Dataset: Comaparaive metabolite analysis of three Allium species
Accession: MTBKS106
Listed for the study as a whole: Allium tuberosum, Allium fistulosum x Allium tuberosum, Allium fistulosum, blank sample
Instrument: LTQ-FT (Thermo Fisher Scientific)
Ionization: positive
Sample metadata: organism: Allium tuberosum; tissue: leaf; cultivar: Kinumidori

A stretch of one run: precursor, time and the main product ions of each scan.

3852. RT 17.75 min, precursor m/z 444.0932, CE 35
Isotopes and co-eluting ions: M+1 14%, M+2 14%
#m/z	Relative intensity
219.052	36
348.126	999
380.211	40

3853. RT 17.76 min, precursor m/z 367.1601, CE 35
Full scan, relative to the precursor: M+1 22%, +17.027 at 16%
#m/z	Relative intensity
170.200	22
230.999	37
281.143	58
312.192	102
313.172	107
323.261	22
324.211	44
330.284	347
331.349	229
348.363	999
349.229	878
350.861	29
351.992	27

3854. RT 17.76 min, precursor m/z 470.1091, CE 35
#m/z	Relative intensity
177.079	53
211.091	41
251.046	574
282.913	24
306.162	105
339.033	41
340.898	558
380.178	999
394.967	63
412.167	29
452.040	42

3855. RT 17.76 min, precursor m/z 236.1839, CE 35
#m/z	Relative intensity
151.159	114
166.095	999
190.046	79
195.161	26
206.163	56
207.970	32
218.013	52
221.101	30
227.221	26

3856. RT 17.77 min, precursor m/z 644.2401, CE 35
#m/z	Relative intensity
189.064	103
207.131	372
273.269	63
285.239	51
287.184	130
291.147	182
299.169	55
300.054	44
309.039	79
311.042	58
313.105	283
325.259	44
331.040	999
343.082	245
457.128	50
469.209	97
482.016	294
626.316	86

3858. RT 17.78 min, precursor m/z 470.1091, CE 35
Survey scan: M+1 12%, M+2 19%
#m/z	Relative intensity
177.084	81
211.033	52
251.134	627
283.164	24
306.137	101
338.964	27
340.978	531
380.039	999
395.055	55
412.008	23
451.988	40

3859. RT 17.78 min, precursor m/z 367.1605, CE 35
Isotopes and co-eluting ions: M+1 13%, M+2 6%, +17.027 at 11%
#m/z	Relative intensity
170.170	27
187.184	27
231.132	42
237.108	46
249.132	48
281.215	63
294.195	24
321.144	22
322.986	36
324.105	48
330.228	291
331.214	189
348.382	999
349.223	739
349.976	28
350.886	41

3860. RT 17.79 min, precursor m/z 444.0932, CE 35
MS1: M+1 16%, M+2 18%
#m/z	Relative intensity
181.170	59
211.847	58
217.139	48
219.161	167
281.082	44
282.338	122
314.926	175
321.109	36
327.879	65
341.864	45
348.122	999
380.208	253
390.818	47
397.818	66
400.151	52
425.324	189
426.277	305
428.143	49

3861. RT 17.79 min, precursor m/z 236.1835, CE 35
#m/z	Relative intensity
86.120	999
87.116	608
151.076	30
166.069	300
190.163	21
206.094	20

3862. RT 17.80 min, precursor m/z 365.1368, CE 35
#m/z	Relative intensity
191.114	23
235.138	999
291.148	45
318.982	39
329.239	30
347.135	617
350.112	21
356.093	36

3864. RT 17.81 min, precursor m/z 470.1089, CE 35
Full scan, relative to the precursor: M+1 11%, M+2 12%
#m/z	Relative intensity
177.115	71
211.055	47
251.071	625
283.094	29
306.080	103
339.028	44
340.932	522
380.069	999
395.032	65
451.968	35

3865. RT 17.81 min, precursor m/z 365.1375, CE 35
#m/z	Relative intensity
235.062	999
291.177	21
319.058	39
329.278	49
347.261	505
356.189	22

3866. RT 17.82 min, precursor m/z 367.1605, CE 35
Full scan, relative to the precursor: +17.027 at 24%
#m/z	Relative intensity
200.197	36
205.022	39
231.033	92
237.018	84
281.163	117
312.166	64
313.234	99
321.222	76
323.039	52
324.087	86
330.360	254
331.338	220
338.979	52
348.362	659
349.212	999
350.969	74
352.042	64
358.216	102

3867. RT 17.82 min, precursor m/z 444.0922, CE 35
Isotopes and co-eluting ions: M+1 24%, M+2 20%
#m/z	Relative intensity
219.276	190
244.728	153
281.353	245
314.876	440
321.088	233
348.236	814
358.280	208
379.325	149
380.116	391
386.080	185
402.391	177
403.178	199
425.142	999
426.212	711
427.498	524
428.695	451
434.472	350
435.114	246

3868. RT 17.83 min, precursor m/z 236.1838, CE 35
#m/z	Relative intensity
86.123	999
151.154	25
166.093	241
206.099	32

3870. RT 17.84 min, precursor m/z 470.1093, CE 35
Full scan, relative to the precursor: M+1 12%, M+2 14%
#m/z	Relative intensity
177.155	58
211.082	52
251.026	643
283.041	25
306.174	95
339.106	29
340.977	573
380.037	999
395.057	48
412.053	23
451.899	28

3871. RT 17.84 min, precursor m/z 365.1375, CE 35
#m/z	Relative intensity
235.089	999
291.007	22
304.914	31
319.205	50
328.358	30
329.306	37
333.323	21
337.015	21
346.404	96
347.270	541
349.313	21
355.932	37

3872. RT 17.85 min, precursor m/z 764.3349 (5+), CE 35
#m/z	Relative intensity
722.045	57
734.749	95
738.432	110
739.605	48
741.078	76
742.861	187
744.226	93
744.932	129
745.832	49
748.188	999
751.853	588
753.814	49
906.176	60
907.014	61
911.069	48
917.969	55
922.634	67
926.772	63

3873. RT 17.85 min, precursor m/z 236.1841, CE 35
#m/z	Relative intensity
151.092	101
166.102	999
180.143	23
190.165	40
192.091	52
195.124	26
206.130	28
221.104	56

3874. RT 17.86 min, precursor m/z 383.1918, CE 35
#m/z	Relative intensity
165.087	55
221.150	44
254.951	28
273.194	51
292.863	206
308.928	392
314.086	373
314.954	999
319.176	28
324.690	27
337.051	64
338.077	38
341.899	29
346.168	35
347.090	54
364.980	348
365.999	74
367.365	82

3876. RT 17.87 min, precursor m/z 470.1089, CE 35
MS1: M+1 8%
#m/z	Relative intensity
177.131	81
211.043	51
251.160	631
283.177	23
306.090	113
339.168	33
341.093	491
380.040	999
395.094	58
412.141	32
452.175	36

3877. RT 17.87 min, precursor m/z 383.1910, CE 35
#m/z	Relative intensity
129.142	36
146.929	45
164.990	50
252.144	31
254.842	42
293.145	108
308.158	50
308.971	596
314.005	328
315.037	999
337.293	98
346.901	40
353.099	39
359.347	27
365.108	221
366.066	101
367.865	66
374.376	78

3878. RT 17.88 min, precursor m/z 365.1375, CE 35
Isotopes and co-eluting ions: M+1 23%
#m/z	Relative intensity
200.930	43
235.192	999
289.175	26
291.172	41
304.226	33
310.352	26
319.159	29
328.284	69
346.254	271
347.209	435
348.340	27
350.072	24
356.287	28
356.897	25

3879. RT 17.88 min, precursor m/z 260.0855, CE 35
#m/z	Relative intensity
172.133	128
175.209	100
196.158	155
214.086	419
215.100	138
216.202	733
217.870	198
219.146	437
224.232	128
232.129	179
237.055	120
241.212	176
242.188	867
243.065	479
244.229	101
245.055	118
250.923	999
255.019	256

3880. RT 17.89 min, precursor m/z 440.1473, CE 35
#m/z	Relative intensity
422.126	999
423.194	112

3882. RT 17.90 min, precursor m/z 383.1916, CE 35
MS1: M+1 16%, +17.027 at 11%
#m/z	Relative intensity
129.066	63
146.984	76
164.914	139
221.071	55
236.833	70
272.339	52
273.014	122
293.091	122
308.946	924
313.893	321
314.940	999
323.155	42
336.700	59
337.383	80
364.403	158
365.273	201
366.385	44
367.947	35

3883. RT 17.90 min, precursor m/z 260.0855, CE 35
#m/z	Relative intensity
151.194	89
186.116	182
187.231	120
200.061	75
204.232	147
213.976	531
216.172	441
216.898	145
219.114	330
222.915	96
228.735	104
232.074	279
241.181	86
242.073	999
243.091	435
245.083	88
250.723	680
258.229	91

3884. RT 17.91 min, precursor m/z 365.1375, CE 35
#m/z	Relative intensity
203.043	49
225.266	34
235.163	999
267.978	29
291.042	111
292.123	65
304.173	51
307.110	27
311.374	31
319.225	116
329.302	26
330.153	30
333.376	35
346.367	300
347.165	764
349.942	54
350.854	28
356.297	101

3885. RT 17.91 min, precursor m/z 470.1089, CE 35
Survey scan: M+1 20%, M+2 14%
#m/z	Relative intensity
177.118	63
211.102	59
251.085	571
283.122	36
296.151	25
305.922	118
307.137	21
308.138	77
339.157	32
340.878	523
380.048	999
395.108	86
412.072	32
451.110	25
452.092	73

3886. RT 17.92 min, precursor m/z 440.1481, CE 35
#m/z	Relative intensity
422.102	999
423.119	99

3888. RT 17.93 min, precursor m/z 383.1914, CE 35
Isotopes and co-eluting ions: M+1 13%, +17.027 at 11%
#m/z	Relative intensity
129.117	99
164.991	39
254.243	47
273.035	80
291.061	41
292.972	171
309.007	499
314.087	444
314.968	999
323.159	54
335.059	40
337.232	123
346.324	44
364.422	95
365.102	185
367.094	53
367.911	46
373.841	63

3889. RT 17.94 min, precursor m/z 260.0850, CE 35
#m/z	Relative intensity
122.154	113
186.172	88
197.905	85
203.259	73
214.085	384
215.925	466
217.063	128
218.079	121
219.071	493
227.019	97
231.955	275
236.900	127
238.995	98
241.118	68
242.064	891
243.120	415
245.058	118
251.214	999

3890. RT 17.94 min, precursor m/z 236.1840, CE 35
#m/z	Relative intensity
86.109	999
87.111	589
166.090	261
219.083	48

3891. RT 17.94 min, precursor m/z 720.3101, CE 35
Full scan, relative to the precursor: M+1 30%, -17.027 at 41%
#m/z	Relative intensity
217.185	511
486.967	260
510.167	309
516.408	242
525.423	478
559.432	279
588.363	535
597.721	373
601.513	376
602.562	692
603.365	852
611.716	627
616.431	290
660.521	877
684.094	634
688.819	817
689.657	624
702.261	999

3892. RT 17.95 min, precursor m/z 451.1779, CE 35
#m/z	Relative intensity
147.109	36
248.289	130
257.134	32
269.300	56
281.188	36
287.041	31
289.185	47
305.083	178
322.192	999
327.066	42
364.961	40
405.023	166
407.434	37
409.858	95
420.999	81
433.318	215
434.412	58
442.083	57

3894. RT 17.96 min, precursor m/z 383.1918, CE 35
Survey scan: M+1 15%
#m/z	Relative intensity
164.976	39
290.974	32
293.041	147
294.243	30
295.068	51
309.018	435
314.012	318
315.045	999
316.816	30
337.152	116
347.086	36
348.108	32
351.165	31
364.376	75
365.087	252
367.303	59
368.175	37
374.159	48

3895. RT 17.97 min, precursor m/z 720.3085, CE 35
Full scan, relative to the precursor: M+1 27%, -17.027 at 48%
#m/z	Relative intensity
217.222	493
385.412	165
515.999	216
524.957	222
559.889	250
597.859	188
601.316	359
602.493	621
603.484	678
611.622	999
615.480	230
633.145	443
660.235	406
668.959	216
688.187	206
688.810	320
702.351	165
710.859	245

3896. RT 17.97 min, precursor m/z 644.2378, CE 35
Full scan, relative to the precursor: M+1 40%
#m/z	Relative intensity
189.223	92
207.168	380
249.179	48
273.094	124
282.085	52
285.082	43
287.243	115
291.199	202
293.177	46
299.265	46
309.185	48
313.199	257
331.066	999
343.151	251
348.146	103
457.155	104
469.256	81
481.964	140

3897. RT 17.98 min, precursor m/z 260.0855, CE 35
#m/z	Relative intensity
144.926	83
170.995	95
185.173	48
185.997	52
196.246	45
200.100	112
214.163	96
215.176	58
215.977	125
218.979	117
224.157	61
242.296	349
243.135	170
245.059	132
250.784	999
251.854	200
252.744	60
258.263	49

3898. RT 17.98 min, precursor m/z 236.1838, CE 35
#m/z	Relative intensity
86.122	999
151.197	24
166.149	270
219.044	88

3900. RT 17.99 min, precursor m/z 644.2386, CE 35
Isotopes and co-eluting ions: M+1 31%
#m/z	Relative intensity
189.203	117
207.146	406
219.125	38
273.122	94
287.140	96
291.156	173
309.111	66
311.053	47
313.250	261
323.162	57
331.037	999
343.177	206
348.038	96
451.177	41
457.107	66
469.353	49
481.954	170
626.218	43

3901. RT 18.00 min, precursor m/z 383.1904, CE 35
#m/z	Relative intensity
272.972	37
289.090	27
293.062	160
309.165	135
313.955	369
314.959	999
322.993	25
334.897	24
337.096	89
338.152	24
342.051	47
347.067	22
364.131	73
364.983	317
365.938	54
366.972	56
367.950	58
374.042	36

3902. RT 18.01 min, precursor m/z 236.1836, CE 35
#m/z	Relative intensity
86.114	999
151.068	22
166.115	235
217.969	22
219.095	35

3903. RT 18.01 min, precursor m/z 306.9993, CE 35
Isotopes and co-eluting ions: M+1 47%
#m/z	Relative intensity
130.131	271
144.134	73
199.091	78
221.220	72
242.753	82
246.125	103
247.002	197
249.144	99
260.021	114
261.017	214
262.966	261
265.903	999
276.902	156
278.986	184
279.968	133
289.110	486
291.101	97
297.950	404

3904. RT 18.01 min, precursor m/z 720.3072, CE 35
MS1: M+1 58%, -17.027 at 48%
#m/z	Relative intensity
217.105	613
288.126	284
385.266	390
407.894	238
524.716	234
525.413	325
597.927	459
601.315	358
602.462	999
611.244	337
611.921	896
633.064	764
660.166	735
669.192	230
688.335	581
689.472	403
701.798	377
702.468	467

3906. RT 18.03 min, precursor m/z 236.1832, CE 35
#m/z	Relative intensity
151.129	110
166.161	999
180.208	31
208.009	40
219.115	72
221.180	35

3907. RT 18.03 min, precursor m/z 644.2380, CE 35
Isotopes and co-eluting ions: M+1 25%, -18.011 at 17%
#m/z	Relative intensity
188.992	94
207.061	385
273.190	91
285.228	44
287.242	105
291.207	160
309.030	70
313.188	247
323.205	50
331.152	999
343.236	208
348.112	137
457.209	73
469.148	61
482.013	207
487.129	40
625.264	53
626.169	62

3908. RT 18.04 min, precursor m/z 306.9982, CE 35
#m/z	Relative intensity
130.050	205
191.179	96
209.037	70
215.249	80
231.106	70
244.039	152
246.947	142
260.311	92
261.103	176
265.934	999
269.724	148
275.712	93
278.091	132
278.894	161
289.107	600
290.238	169
291.341	68
292.161	115

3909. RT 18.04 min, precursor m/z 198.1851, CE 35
#m/z	Relative intensity
81.109	428
83.026	999
84.072	73
97.041	881
99.088	80
100.138	309
111.060	266
114.112	334
123.162	31
124.129	116
125.147	270
125.991	42
138.127	55
139.173	89
142.114	72
156.080	134
157.034	70
181.115	83

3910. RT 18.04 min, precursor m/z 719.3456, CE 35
#m/z	Relative intensity
217.159	306
288.117	322
385.310	233
516.122	195
524.993	307
566.949	248
593.131	182
597.271	201
601.431	484
602.458	897
611.248	999
611.907	394
632.731	504
675.324	218
685.753	229
686.634	223
688.356	524
689.044	159

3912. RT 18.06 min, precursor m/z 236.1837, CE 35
#m/z	Relative intensity
151.195	93
166.186	999
180.214	50
190.110	22
208.029	32
218.116	28
219.002	41
221.059	27

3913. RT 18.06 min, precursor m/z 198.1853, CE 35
#m/z	Relative intensity
70.093	24
83.108	999
85.060	151
107.145	666
135.902	42
154.078	45
157.043	53
163.201	167
166.163	68
176.828	61
180.114	511
181.188	128

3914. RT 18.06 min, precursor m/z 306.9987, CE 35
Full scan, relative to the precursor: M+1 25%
#m/z	Relative intensity
121.977	24
130.077	43
261.199	33
262.811	22
265.892	999
279.970	22
288.330	37
289.133	75
298.692	43

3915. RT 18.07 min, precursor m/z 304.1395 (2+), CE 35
#m/z	Relative intensity
97.072	20
108.993	25
114.121	47
127.181	50
142.156	999
145.072	53
163.023	42
183.203	31
184.106	386
208.108	224
220.216	59
250.212	148
262.879	72
268.067	112
286.088	394

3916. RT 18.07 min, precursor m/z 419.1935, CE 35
#m/z	Relative intensity
266.226	370
291.095	80
298.225	999
320.092	257
331.151	53
332.100	77
333.205	67
359.065	67
372.867	60
375.121	120
378.085	774
395.470	87
396.118	344
401.103	648
403.238	114
407.413	114
408.024	87
410.177	133

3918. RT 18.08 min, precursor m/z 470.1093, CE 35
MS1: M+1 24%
#m/z	Relative intensity
177.062	90
211.144	49
251.101	723
283.160	32
305.952	178
339.145	45
340.908	761
380.064	999
395.033	73
412.081	26
451.402	32
452.113	47

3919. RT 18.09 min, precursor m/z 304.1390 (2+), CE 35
#m/z	Relative intensity
109.141	24
114.099	49
127.096	44
142.192	999
145.055	61
163.120	48
184.163	408
208.064	194
220.126	31
250.135	124
262.888	51
268.091	130
286.074	360

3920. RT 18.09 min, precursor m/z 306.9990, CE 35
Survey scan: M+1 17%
#m/z	Relative intensity
130.105	72
244.185	28
246.979	27
261.073	40
263.090	29
265.905	999
269.756	36
279.934	27
283.196	50
289.178	111
292.287	20

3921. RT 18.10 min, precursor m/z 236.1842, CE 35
#m/z	Relative intensity
87.115	999
151.085	47
166.178	404

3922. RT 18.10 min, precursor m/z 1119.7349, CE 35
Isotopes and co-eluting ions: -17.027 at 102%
#m/z	Relative intensity
347.208	81
571.682	472
715.384	157
873.738	317
933.542	592
956.404	65
957.192	103
1083.788	999
1102.728	77
1114.839	166

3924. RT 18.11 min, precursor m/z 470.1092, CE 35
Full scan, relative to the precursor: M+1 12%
#m/z	Relative intensity
176.957	77
211.156	39
251.067	737
283.082	37
306.003	145
339.055	47
340.894	731
380.045	999
395.046	45
412.111	23
452.052	40

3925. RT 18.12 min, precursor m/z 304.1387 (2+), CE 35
#m/z	Relative intensity
109.150	21
114.125	55
127.135	45
142.089	999
145.062	40
162.966	33
184.079	391
208.188	221
220.199	23
238.168	25
250.157	160
262.863	40
268.091	136
286.041	361

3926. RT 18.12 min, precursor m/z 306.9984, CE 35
#m/z	Relative intensity
130.124	215
202.111	95
234.978	106
244.049	174
247.104	130
251.221	104
261.112	191
262.110	178
263.013	177
265.807	999
274.183	122
275.859	221
279.092	193
288.236	554
289.216	823
290.685	110
291.890	305
292.923	96

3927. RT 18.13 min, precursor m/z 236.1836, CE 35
#m/z	Relative intensity
151.164	77
166.093	999
190.088	22
207.982	34
226.114	23

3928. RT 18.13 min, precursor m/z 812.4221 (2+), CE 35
#m/z	Relative intensity
666.774	109
679.843	53
680.710	439
681.479	115
723.322	119
736.732	342
737.533	999
738.529	52
789.020	238
794.525	90
802.640	120
1066.477	50
1067.475	57
1164.669	51
1165.567	100
1166.570	151
1222.573	46
1223.596	64

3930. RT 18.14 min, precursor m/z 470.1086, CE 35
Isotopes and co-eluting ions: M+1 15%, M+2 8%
#m/z	Relative intensity
177.109	87
211.126	42
251.128	771
283.136	37
305.006	20
306.130	131
339.234	31
340.902	845
380.069	999
395.005	47
412.120	21
452.051	39

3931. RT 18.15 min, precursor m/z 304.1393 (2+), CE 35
#m/z	Relative intensity
97.141	32
109.147	41
114.160	26
127.147	54
142.092	999
145.076	66
162.894	31
184.118	414
208.180	233
218.039	25
238.158	26
250.103	143
262.225	21
262.910	52
268.060	119
286.119	426

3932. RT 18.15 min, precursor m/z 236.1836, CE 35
#m/z	Relative intensity
151.118	81
166.195	999
190.120	23
195.127	23
218.220	26
221.159	67

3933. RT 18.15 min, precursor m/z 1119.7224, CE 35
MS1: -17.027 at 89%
#m/z	Relative intensity
314.956	175
541.097	351
757.241	128
777.138	497
777.747	628
825.184	272
957.339	999
1013.386	223
1055.139	468
1101.482	952

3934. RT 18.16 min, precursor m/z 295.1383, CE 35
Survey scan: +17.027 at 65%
#m/z	Relative intensity
116.056	34
120.108	188
134.174	160
162.112	74
166.068	999
220.241	50
231.076	122
249.055	483
250.032	67
251.168	70
259.045	32
265.099	48
267.054	66
277.062	342
278.162	104
279.027	66
279.989	38
286.316	36

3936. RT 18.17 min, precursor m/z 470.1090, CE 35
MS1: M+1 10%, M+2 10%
#m/z	Relative intensity
177.118	93
211.088	53
251.092	810
283.083	26
305.342	27
306.122	106
339.076	35
341.005	786
380.041	999
394.994	37
412.106	43
452.129	40

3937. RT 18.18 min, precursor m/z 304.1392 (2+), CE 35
#m/z	Relative intensity
114.290	40
127.168	50
142.113	999
145.160	49
162.913	34
184.016	443
208.181	122
217.151	39
218.185	51
240.247	35
246.066	90
250.178	74
257.999	34
259.784	48
263.014	142
268.006	151
286.121	469
294.684	36

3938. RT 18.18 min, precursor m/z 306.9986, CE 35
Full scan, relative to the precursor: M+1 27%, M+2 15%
#m/z	Relative intensity
129.993	295
190.985	104
193.135	157
222.951	188
225.282	151
243.997	229
260.011	245
260.948	341
263.123	164
265.087	162
266.103	999
269.893	165
276.116	171
277.198	163
279.183	200
288.109	306
289.164	994
292.223	177

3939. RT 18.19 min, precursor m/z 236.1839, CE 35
#m/z	Relative intensity
86.119	999
151.173	23
166.175	259
